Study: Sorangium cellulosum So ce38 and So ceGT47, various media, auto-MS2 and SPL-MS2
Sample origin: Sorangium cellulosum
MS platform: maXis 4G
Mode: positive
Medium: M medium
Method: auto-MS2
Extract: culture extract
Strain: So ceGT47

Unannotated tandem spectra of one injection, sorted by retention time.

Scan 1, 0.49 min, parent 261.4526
[243.065,100]
[213.019,44]
[239.106,40]
[231.027,29]
[244.066,16]
[245.061,14]
[241.051,12]
[215.033,11]
[157.135,9]
[229.047,9]
[214.025,7]
[174.010,6]
[232.027,6]
[201.018,6]

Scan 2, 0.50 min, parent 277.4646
[261.076,100]
[262.076,10]

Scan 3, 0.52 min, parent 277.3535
[261.075,100]
[239.105,25]

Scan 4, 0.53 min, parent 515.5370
[277.062,100]
[239.107,37]
[278.066,16]
[279.059,12]
[221.096,3]
[240.110,3]
[241.101,2]
[280.065,2]

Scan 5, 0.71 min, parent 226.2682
[209.129,100]
[181.133,19]
[154.074,11]
[210.133,10]

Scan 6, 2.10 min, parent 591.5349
[485.258,100]
[485.759,52]
[436.732,23]
[486.259,14]
[437.233,12]
[437.734,6]
[486.763,5]
[419.215,4]
[226.120,4]
[419.710,3]
[518.304,3]
[379.693,3]
[388.207,2]
[476.254,2]

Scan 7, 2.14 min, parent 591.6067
[485.258,100]
[485.761,42]
[436.732,20]
[486.263,18]
[437.237,8]
[388.210,7]
[486.764,6]
[379.696,6]
[476.742,5]
[213.162,5]
[226.121,5]
[244.129,5]
[518.309,4]
[424.221,4]

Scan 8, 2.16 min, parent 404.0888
[402.208,100]
[226.119,84]
[338.180,61]
[185.165,57]
[327.128,51]
[258.108,50]
[390.208,46]
[393.697,43]
[175.119,40]
[198.122,40]
[297.166,39]
[355.161,39]
[230.113,35]
[227.122,31]

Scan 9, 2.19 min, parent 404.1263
[402.209,100]
[226.119,60]
[333.177,54]
[185.165,53]
[394.892,51]
[175.120,44]
[300.825,34]
[393.696,32]
[258.110,27]
[324.174,25]
[355.164,24]
[390.209,24]
[394.196,24]
[230.115,23]

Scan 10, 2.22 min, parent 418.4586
[403.895,100]
[404.229,78]
[337.217,64]
[185.166,36]
[415.212,28]
[374.248,27]
[355.160,25]
[226.119,25]
[337.716,24]
[394.892,22]
[344.225,19]
[345.684,19]
[240.135,18]
[268.177,17]

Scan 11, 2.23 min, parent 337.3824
[261.156,100]
[173.129,27]
[185.166,25]
[244.129,20]
[183.113,18]
[201.123,12]
[228.171,11]
[214.117,9]
[262.155,8]
[282.182,7]
[245.132,6]
[254.187,6]

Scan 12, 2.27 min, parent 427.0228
[185.166,100]
[226.118,57]
[355.164,35]
[409.211,25]
[385.195,24]
[229.129,23]
[402.207,22]
[198.124,22]
[309.177,21]
[389.170,21]
[407.180,20]
[268.142,20]
[420.722,19]

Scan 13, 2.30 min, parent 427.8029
[185.165,100]
[226.119,90]
[309.177,80]
[318.173,79]
[403.895,77]
[356.857,74]
[418.237,70]
[355.161,66]
[357.191,50]
[374.198,45]
[254.163,45]
[418.908,43]
[338.145,41]
[404.897,40]

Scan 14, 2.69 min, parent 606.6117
[557.308,100]
[557.812,53]
[474.241,19]
[597.769,17]
[521.787,16]
[524.196,16]
[527.294,15]
[513.278,15]
[360.197,14]
[548.795,13]
[500.767,12]
[371.231,12]
[405.980,12]
[426.245,12]

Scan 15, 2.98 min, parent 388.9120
[235.120,100]
[273.135,41]
[207.124,29]
[236.123,22]
[301.129,22]
[219.151,19]
[166.062,16]
[383.881,14]
[365.187,10]
[384.214,9]
[274.137,9]
[220.155,9]
[256.108,8]
[208.127,8]

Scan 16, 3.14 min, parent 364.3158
[253.166,100]
[270.193,28]
[187.108,26]
[254.169,16]
[341.264,14]
[352.233,12]
[211.154,10]
[185.103,6]
[329.228,6]
[239.150,6]
[339.213,5]
[271.195,5]
[341.194,5]
[312.204,4]

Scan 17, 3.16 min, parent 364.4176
[253.166,100]
[270.192,34]
[187.108,22]
[341.264,15]
[254.169,12]
[342.268,12]
[211.153,10]
[352.233,9]
[340.196,8]
[312.203,8]
[331.195,7]
[324.239,7]
[228.172,7]
[311.180,7]

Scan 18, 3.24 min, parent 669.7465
[358.172,100]
[226.119,20]
[359.175,14]
[457.240,12]
[213.160,11]
[341.145,11]
[261.120,8]
[198.124,4]
[244.093,4]
[227.122,3]
[243.109,3]
[458.242,3]
[335.199,3]
[360.177,3]

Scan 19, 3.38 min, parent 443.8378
[436.734,100]
[233.166,92]
[261.161,55]
[437.234,53]
[354.856,41]
[226.119,27]
[419.215,26]
[379.696,24]
[437.274,24]
[286.188,19]
[355.163,19]
[355.187,18]
[175.119,17]
[388.205,15]

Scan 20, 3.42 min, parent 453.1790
[450.735,100]
[233.165,45]
[451.238,37]
[261.160,27]
[443.914,20]
[442.223,17]
[226.119,13]
[234.168,13]
[321.180,11]
[393.697,10]
[402.210,9]
[442.721,9]
[340.859,9]
[405.731,8]

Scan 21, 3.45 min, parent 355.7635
[329.193,100]
[312.167,83]
[226.119,37]
[340.857,25]
[311.170,23]
[175.120,22]
[215.114,19]
[169.133,19]
[209.093,18]
[330.194,17]
[243.146,16]
[269.160,14]
[313.170,13]
[198.125,12]

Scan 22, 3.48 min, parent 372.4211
[244.166,100]
[331.198,58]
[355.892,18]
[300.192,17]
[187.109,16]
[245.169,16]
[173.129,16]
[226.156,13]
[159.112,12]
[332.202,12]
[201.123,12]
[356.228,8]
[213.160,7]
[185.093,7]

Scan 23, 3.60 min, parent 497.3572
[253.167,100]
[283.130,68]
[270.192,63]
[182.082,54]
[369.261,52]
[341.265,35]
[397.729,30]
[479.261,28]
[265.118,23]
[333.208,23]
[254.170,20]
[383.732,17]
[237.123,15]
[347.206,15]

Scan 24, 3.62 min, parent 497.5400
[253.166,100]
[283.129,64]
[441.950,56]
[270.192,50]
[369.261,45]
[442.285,39]
[182.082,37]
[341.265,31]
[397.729,21]
[479.260,18]
[333.208,18]
[348.156,17]
[347.205,16]
[315.165,15]

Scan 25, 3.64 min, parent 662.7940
[213.160,100]
[246.145,49]
[185.165,44]
[556.343,43]
[556.845,24]
[216.133,23]
[370.246,23]
[506.809,22]
[589.385,22]
[525.857,22]
[483.810,20]
[557.344,20]
[485.259,18]
[555.348,18]

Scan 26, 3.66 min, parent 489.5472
[253.166,100]
[270.193,72]
[369.260,60]
[182.081,45]
[283.130,45]
[341.265,25]
[441.949,24]
[389.732,23]
[471.263,20]
[348.155,19]
[299.172,18]
[452.255,17]
[265.119,16]
[375.736,16]

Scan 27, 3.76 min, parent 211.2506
[183.150,100]
[154.074,54]
[209.129,26]

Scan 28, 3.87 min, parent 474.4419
[283.060,100]
[242.151,27]
[223.108,26]
[464.225,21]
[357.207,20]
[186.124,19]
[354.176,18]
[439.266,17]
[240.099,17]
[373.883,16]
[371.206,15]
[408.720,14]
[263.140,14]
[399.222,12]

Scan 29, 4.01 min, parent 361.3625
[251.070,100]
[333.184,23]
[223.074,17]
[252.075,11]
[182.153,8]
[263.072,7]
[233.060,4]
[152.039,4]
[274.109,4]
[343.168,4]
[334.193,4]
[253.070,3]

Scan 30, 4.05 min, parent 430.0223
[253.166,100]
[270.193,48]
[426.282,23]
[352.233,22]
[318.147,18]
[398.285,15]
[369.264,13]
[341.267,12]
[228.171,10]
[169.097,10]
[254.168,10]
[395.217,10]
[340.197,9]

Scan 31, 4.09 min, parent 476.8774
[294.155,100]
[311.173,65]
[197.128,64]
[226.119,63]
[169.135,60]
[209.092,59]
[243.146,59]
[185.128,57]
[157.135,49]
[217.137,42]
[467.739,40]
[464.253,37]
[439.270,33]
[413.228,30]

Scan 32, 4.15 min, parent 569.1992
[476.739,100]
[477.241,47]
[356.144,33]
[257.124,30]
[455.212,28]
[477.743,21]
[227.104,19]
[467.733,16]
[259.091,15]
[385.183,14]
[368.154,12]
[468.236,12]
[498.264,11]
[199.108,11]

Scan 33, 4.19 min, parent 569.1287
[476.739,100]
[477.241,48]
[356.145,48]
[257.125,39]
[467.736,34]
[239.115,23]
[455.211,21]
[227.103,20]
[374.866,17]
[488.264,15]
[367.172,13]
[478.249,12]
[477.743,12]
[266.124,11]

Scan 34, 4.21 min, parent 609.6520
[443.735,100]
[444.234,57]
[517.269,36]
[517.770,33]
[444.738,22]
[185.129,21]
[441.208,18]
[512.246,14]
[276.154,12]
[518.271,12]
[258.147,11]
[574.318,11]
[313.149,10]
[424.186,9]

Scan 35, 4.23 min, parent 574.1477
[358.171,100]
[308.171,72]
[379.209,66]
[341.145,56]
[212.103,35]
[261.121,30]
[351.212,19]
[476.263,16]
[359.175,16]
[324.118,16]
[244.094,15]
[230.114,13]
[298.176,13]
[309.174,12]

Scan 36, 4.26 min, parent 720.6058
[249.160,100]
[277.155,66]
[582.287,27]
[582.787,24]
[609.810,22]
[260.197,21]
[374.867,20]
[573.817,20]
[407.266,20]
[657.315,18]
[492.772,17]
[638.825,15]
[711.851,15]
[477.270,14]

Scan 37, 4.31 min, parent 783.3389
[358.172,100]
[326.244,22]
[359.174,21]
[226.119,14]
[242.149,10]
[227.175,9]
[457.239,9]
[425.312,6]
[283.127,6]
[625.284,5]
[327.247,5]
[341.147,4]
[261.119,4]
[458.242,4]

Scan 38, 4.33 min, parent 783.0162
[358.172,100]
[326.244,21]
[359.175,17]
[226.119,13]
[227.176,11]
[457.240,8]
[425.312,7]
[341.145,6]
[327.246,4]
[261.119,3]
[360.176,3]
[397.316,3]
[458.242,2]
[199.181,2]

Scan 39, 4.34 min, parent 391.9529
[227.176,100]
[199.181,46]
[358.172,42]
[326.244,32]
[226.119,20]
[341.145,20]
[243.108,14]
[324.120,13]
[213.159,12]
[244.093,12]
[228.178,11]
[211.144,10]
[227.067,10]
[342.149,10]

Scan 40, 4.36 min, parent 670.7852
[274.140,100]
[298.213,88]
[227.176,41]
[397.280,25]
[369.285,19]
[299.215,15]
[373.206,15]
[275.143,11]
[199.181,10]
[629.325,8]
[573.809,8]
[370.287,7]
[398.282,7]
[199.108,7]

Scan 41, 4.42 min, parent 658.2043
[519.795,100]
[520.296,61]
[249.160,25]
[520.797,19]
[624.408,19]
[456.316,16]
[277.153,14]
[415.183,12]
[510.790,11]
[583.270,11]
[379.233,10]
[521.297,9]
[296.124,9]
[478.299,6]

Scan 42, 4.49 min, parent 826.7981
[704.862,100]
[705.363,84]
[470.223,50]
[553.312,45]
[426.248,37]
[454.248,34]
[733.880,33]
[733.368,31]
[244.111,28]
[367.230,26]
[341.162,24]
[525.317,24]
[493.238,23]
[550.265,22]

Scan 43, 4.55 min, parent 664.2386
[607.295,100]
[607.795,82]
[608.297,41]
[356.145,40]
[455.212,25]
[518.235,25]
[227.103,25]
[467.736,23]
[524.275,23]
[469.231,21]
[524.778,18]
[199.109,17]
[518.952,17]
[598.786,16]

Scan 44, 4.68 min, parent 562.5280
[187.108,100]
[229.118,57]
[334.176,30]
[188.111,13]
[335.181,13]
[217.135,11]
[201.124,9]
[465.773,7]
[245.129,7]
[376.183,7]
[508.953,7]
[483.782,7]
[507.288,6]
[545.275,6]

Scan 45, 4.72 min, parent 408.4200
[243.134,100]
[279.170,67]
[225.123,37]
[166.087,35]
[197.129,23]
[391.184,20]
[198.113,18]
[280.172,17]
[345.181,17]
[232.098,15]
[244.137,10]
[233.165,8]
[346.184,8]
[392.192,7]

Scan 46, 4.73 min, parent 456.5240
[292.680,100]
[197.128,39]
[286.151,39]
[215.140,39]
[187.144,32]
[293.179,28]
[416.259,22]
[169.099,19]
[282.181,19]
[310.211,18]
[251.150,18]
[421.255,17]
[324.203,17]
[438.281,15]

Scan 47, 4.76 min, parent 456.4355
[292.679,100]
[295.060,80]
[215.139,53]
[282.181,50]
[293.182,50]
[286.152,41]
[187.145,31]
[438.281,28]
[296.063,25]
[197.129,25]
[169.097,24]
[421.254,19]
[399.236,16]
[271.176,15]

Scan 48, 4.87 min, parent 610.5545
[392.180,100]
[227.103,39]
[199.108,21]
[393.184,20]
[277.118,16]
[295.129,13]
[463.216,7]
[228.106,5]
[374.172,4]
[191.117,4]
[375.173,3]
[278.118,3]
[219.114,3]
[298.137,3]

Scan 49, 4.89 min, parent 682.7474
[299.171,100]
[228.135,69]
[525.962,41]
[356.145,28]
[525.628,27]
[455.213,20]
[257.124,20]
[476.738,17]
[300.174,17]
[412.255,16]
[385.181,15]
[547.981,14]
[562.538,13]
[533.284,12]

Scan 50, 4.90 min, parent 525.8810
[311.173,100]
[226.118,91]
[197.129,84]
[169.134,83]
[185.129,74]
[294.156,74]
[243.145,67]
[209.092,57]
[439.265,41]
[253.117,38]
[413.229,36]
[157.134,35]
[484.252,31]
[441.225,30]

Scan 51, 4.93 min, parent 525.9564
[417.224,100]
[374.171,98]
[227.103,95]
[525.963,95]
[294.156,56]
[243.146,49]
[185.129,48]
[311.171,46]
[347.191,45]
[197.129,41]
[226.119,41]
[417.725,41]
[169.134,37]
[191.118,32]

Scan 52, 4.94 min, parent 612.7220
[249.159,100]
[277.155,83]
[223.108,31]
[578.329,22]
[278.159,17]
[250.163,16]
[417.224,15]
[354.179,14]
[417.725,14]
[390.240,13]
[482.235,13]
[408.719,12]
[439.264,11]
[467.261,11]

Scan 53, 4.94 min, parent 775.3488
[312.228,100]
[562.770,87]
[213.160,79]
[563.270,45]
[619.311,32]
[619.812,22]
[313.231,18]
[185.165,16]
[425.311,15]
[571.282,14]
[686.310,14]
[563.770,14]
[620.313,11]
[214.164,11]

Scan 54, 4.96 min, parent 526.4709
[417.224,100]
[227.103,96]
[374.170,73]
[347.192,45]
[417.725,43]
[199.108,30]
[191.118,25]
[372.699,25]
[277.118,21]
[487.254,19]
[375.174,17]
[201.087,15]
[219.113,15]
[228.107,14]

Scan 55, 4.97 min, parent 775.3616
[312.228,100]
[213.160,64]
[563.268,53]
[562.769,46]
[619.310,22]
[619.808,19]
[313.231,16]
[417.223,16]
[425.311,14]
[563.763,13]
[571.283,13]
[185.165,12]
[686.311,11]
[214.164,9]

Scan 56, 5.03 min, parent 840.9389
[444.245,100]
[298.213,28]
[445.248,20]
[355.197,13]
[397.280,10]
[751.470,8]
[369.286,8]
[227.176,7]
[543.312,6]
[327.202,6]
[299.215,5]
[426.233,4]
[652.401,4]
[256.129,4]

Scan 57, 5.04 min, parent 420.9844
[227.176,100]
[298.213,73]
[199.181,59]
[256.130,42]
[238.119,35]
[355.198,18]
[228.179,16]
[299.216,14]
[397.281,14]
[327.203,13]
[200.184,12]
[181.098,11]
[369.285,9]
[369.213,9]

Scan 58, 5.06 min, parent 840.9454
[444.245,100]
[298.212,34]
[445.247,23]
[355.197,17]
[397.281,12]
[227.176,10]
[327.203,10]
[751.470,10]
[369.286,10]
[543.312,9]
[299.215,5]
[426.233,5]
[752.474,5]
[652.401,5]

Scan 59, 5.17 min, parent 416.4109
[274.107,100]
[278.139,100]
[215.106,76]
[296.149,61]
[243.101,54]
[261.112,37]
[205.085,35]
[279.142,23]
[194.117,23]
[275.109,21]
[292.116,21]
[297.153,18]
[216.109,17]
[177.091,15]

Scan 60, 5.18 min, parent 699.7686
[607.296,100]
[607.796,82]
[608.297,27]
[356.145,23]
[536.275,19]
[227.103,18]
[455.213,16]
[598.785,16]
[518.234,14]
[417.212,14]
[467.736,14]
[458.730,13]
[468.237,12]
[598.290,10]

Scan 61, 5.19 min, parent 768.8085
[373.207,100]
[298.212,43]
[607.296,26]
[374.211,25]
[623.796,17]
[607.797,16]
[398.160,15]
[397.279,15]
[574.763,15]
[680.340,15]
[574.262,14]
[355.197,13]
[416.172,13]
[227.176,12]

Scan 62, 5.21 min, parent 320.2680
[218.082,100]
[256.097,78]
[188.034,68]
[246.076,34]
[228.102,25]
[200.072,25]
[206.045,23]
[284.090,23]
[228.066,17]
[238.087,15]
[257.101,14]
[207.048,8]
[213.078,8]
[160.041,7]

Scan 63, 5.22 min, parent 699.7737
[607.296,100]
[320.113,95]
[607.796,75]
[536.275,30]
[608.299,30]
[352.139,25]
[227.102,22]
[356.146,21]
[598.786,20]
[518.234,18]
[199.108,18]
[302.102,17]
[455.212,16]
[541.269,16]

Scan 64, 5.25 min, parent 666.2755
[500.276,100]
[500.778,51]
[573.810,42]
[574.311,34]
[185.129,22]
[501.280,17]
[512.248,15]
[260.196,13]
[332.198,12]
[611.312,12]
[574.813,11]
[240.134,10]
[313.150,10]
[441.207,10]

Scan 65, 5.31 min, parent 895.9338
[592.296,100]
[277.155,83]
[316.150,66]
[705.382,59]
[249.160,41]
[390.238,41]
[593.299,35]
[806.430,35]
[706.385,34]
[429.234,31]
[574.286,26]
[677.386,24]
[619.330,21]
[506.245,20]

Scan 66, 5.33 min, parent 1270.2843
[439.356,100]
[457.366,49]
[421.346,45]
[440.360,28]
[615.388,21]
[422.349,15]
[339.090,14]
[458.370,13]
[571.398,12]
[633.399,11]
[295.102,10]
[597.378,10]
[321.081,10]
[325.112,10]

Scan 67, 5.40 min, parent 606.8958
[382.190,100]
[495.273,53]
[392.218,34]
[383.193,24]
[402.215,20]
[496.276,19]
[211.144,19]
[183.149,15]
[182.080,13]
[467.280,13]
[295.164,12]
[450.742,12]
[279.145,11]
[402.716,11]

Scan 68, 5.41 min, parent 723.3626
[444.244,100]
[355.198,36]
[256.129,34]
[605.265,26]
[445.246,25]
[327.201,25]
[451.739,22]
[238.119,21]
[718.350,14]
[501.275,13]
[606.825,13]
[628.832,11]
[356.199,11]
[199.108,10]

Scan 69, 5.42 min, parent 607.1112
[382.191,100]
[495.274,53]
[223.108,27]
[392.218,26]
[302.150,24]
[277.154,21]
[249.161,19]
[402.214,18]
[383.192,18]
[496.275,17]
[183.149,16]
[211.145,16]
[295.167,14]
[217.137,13]

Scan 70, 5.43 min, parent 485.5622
[428.737,100]
[227.102,54]
[429.237,53]
[444.291,43]
[199.108,30]
[316.129,30]
[239.150,26]
[288.133,21]
[328.197,21]
[334.679,20]
[429.741,19]
[413.179,18]
[298.117,14]
[258.160,14]

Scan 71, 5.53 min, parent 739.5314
[412.255,100]
[341.218,67]
[299.171,53]
[227.175,45]
[455.213,40]
[199.181,33]
[356.144,33]
[476.740,29]
[257.124,26]
[385.183,23]
[525.339,22]
[498.266,21]
[413.255,21]
[497.343,21]

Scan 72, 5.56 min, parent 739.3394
[412.255,100]
[341.218,63]
[299.171,51]
[455.212,39]
[356.145,33]
[227.175,27]
[525.338,26]
[257.124,25]
[199.181,22]
[413.258,19]
[497.344,19]
[384.259,19]
[476.740,18]
[385.183,17]

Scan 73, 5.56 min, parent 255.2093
[199.076,100]
[227.071,70]
[237.054,30]
[181.065,23]
[200.079,12]
[228.073,8]
[209.061,7]
[197.060,5]
[211.075,4]
[171.081,4]
[238.058,4]
[184.052,3]
[198.066,3]
[226.062,3]

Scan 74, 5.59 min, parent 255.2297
[199.076,100]
[227.071,80]
[237.055,34]
[181.065,25]
[200.079,15]
[228.074,10]
[171.080,7]
[238.059,7]
[226.061,5]
[182.069,4]
[198.067,4]
[209.064,4]
[211.076,3]
[184.053,3]

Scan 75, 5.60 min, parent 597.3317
[255.066,100]
[215.140,39]
[256.069,18]
[187.145,17]
[286.176,17]
[243.144,14]
[310.215,7]
[197.128,6]
[227.070,6]
[439.265,6]
[199.075,6]
[253.116,6]
[287.182,6]
[541.273,6]

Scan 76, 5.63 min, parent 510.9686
[255.065,100]
[256.068,19]
[211.145,13]
[257.130,11]
[276.156,11]
[201.138,11]
[197.129,11]
[199.181,10]
[229.134,9]
[183.149,7]
[310.212,6]
[265.117,5]
[344.159,5]
[202.142,5]

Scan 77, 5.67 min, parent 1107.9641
[439.356,100]
[421.346,61]
[457.367,45]
[440.358,26]
[422.350,22]
[458.369,13]
[381.314,12]
[259.080,12]
[615.386,12]
[423.361,11]
[571.397,11]
[339.092,10]
[403.335,10]
[295.102,9]

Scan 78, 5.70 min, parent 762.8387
[387.223,100]
[544.274,35]
[282.181,34]
[657.359,30]
[388.228,26]
[376.187,21]
[534.291,21]
[658.360,17]
[219.134,16]
[629.366,16]
[169.097,15]
[545.278,13]
[388.148,13]
[708.354,12]

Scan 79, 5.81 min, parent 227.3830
[199.180,100]
[154.160,35]
[200.184,16]
[184.121,14]
[182.155,8]
[168.140,7]
[155.162,6]
[171.112,5]
[170.106,2]

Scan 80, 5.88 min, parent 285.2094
[270.053,100]
[242.057,40]
[271.055,18]
[229.086,17]
[225.055,16]
[197.059,8]
[214.063,8]
[243.061,7]
[257.081,5]
[213.055,4]
[253.049,3]
[226.061,3]
[196.051,3]
[230.089,2]

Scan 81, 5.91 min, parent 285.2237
[270.052,100]
[242.058,32]
[229.085,17]
[225.054,17]
[271.055,15]
[214.062,6]
[197.061,6]
[243.064,5]
[257.081,4]
[230.091,4]
[213.052,3]

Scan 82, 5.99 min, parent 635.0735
[286.176,100]
[215.139,79]
[199.181,76]
[227.175,33]
[311.171,25]
[328.221,24]
[187.145,19]
[439.266,18]
[310.210,17]
[287.177,16]
[629.371,14]
[541.776,14]
[399.256,13]
[197.128,12]

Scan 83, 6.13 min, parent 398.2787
[278.139,100]
[204.102,20]
[215.107,19]
[172.097,19]
[279.142,16]
[261.112,14]
[260.127,8]
[276.124,7]
[187.112,7]
[292.118,7]
[274.105,6]
[232.133,6]
[264.065,6]
[216.110,4]

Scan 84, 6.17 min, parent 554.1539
[227.114,100]
[221.129,85]
[249.123,53]
[356.155,44]
[231.113,42]
[215.139,37]
[243.134,36]
[390.201,30]
[338.145,29]
[277.118,27]
[469.239,23]
[187.144,23]
[176.107,23]
[267.108,21]

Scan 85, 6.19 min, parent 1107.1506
[227.115,100]
[356.157,84]
[1017.498,77]
[469.236,66]
[1018.508,59]
[491.251,56]
[880.441,54]
[492.254,49]
[638.312,49]
[616.307,48]
[991.517,43]
[617.312,38]
[604.329,37]
[278.134,36]

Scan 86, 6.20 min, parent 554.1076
[227.114,100]
[221.129,82]
[249.123,71]
[356.155,43]
[243.134,40]
[231.113,38]
[215.140,37]
[390.202,32]
[267.108,30]
[176.106,28]
[469.238,25]
[338.144,25]
[187.144,21]
[228.117,20]

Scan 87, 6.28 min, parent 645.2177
[360.227,100]
[247.144,80]
[244.129,58]
[473.311,35]
[219.149,28]
[227.175,22]
[361.230,21]
[573.251,13]
[248.147,13]
[445.316,12]
[213.160,11]
[326.243,10]
[474.314,9]
[401.275,8]

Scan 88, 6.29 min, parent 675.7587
[300.191,100]
[447.258,25]
[301.195,17]
[229.120,15]
[169.097,12]
[376.187,7]
[544.276,7]
[448.262,7]
[244.128,7]
[473.311,6]
[302.198,6]
[316.164,6]
[388.148,6]
[360.227,5]

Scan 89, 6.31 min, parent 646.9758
[247.144,100]
[360.227,78]
[473.311,33]
[244.129,31]
[219.150,27]
[361.231,21]
[227.176,19]
[248.148,17]
[213.159,15]
[459.294,12]
[445.316,11]
[199.182,10]
[474.311,8]
[573.249,8]

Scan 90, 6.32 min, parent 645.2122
[247.144,100]
[360.227,83]
[473.311,40]
[244.129,37]
[219.150,26]
[361.230,21]
[227.175,18]
[213.160,18]
[445.316,14]
[326.244,11]
[229.145,11]
[573.250,11]
[286.176,10]
[572.376,10]

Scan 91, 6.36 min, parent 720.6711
[316.165,100]
[245.128,55]
[429.248,48]
[516.282,37]
[401.253,36]
[573.301,29]
[282.180,26]
[292.129,24]
[217.134,21]
[430.252,18]
[498.266,17]
[317.166,17]
[369.213,15]
[246.131,13]
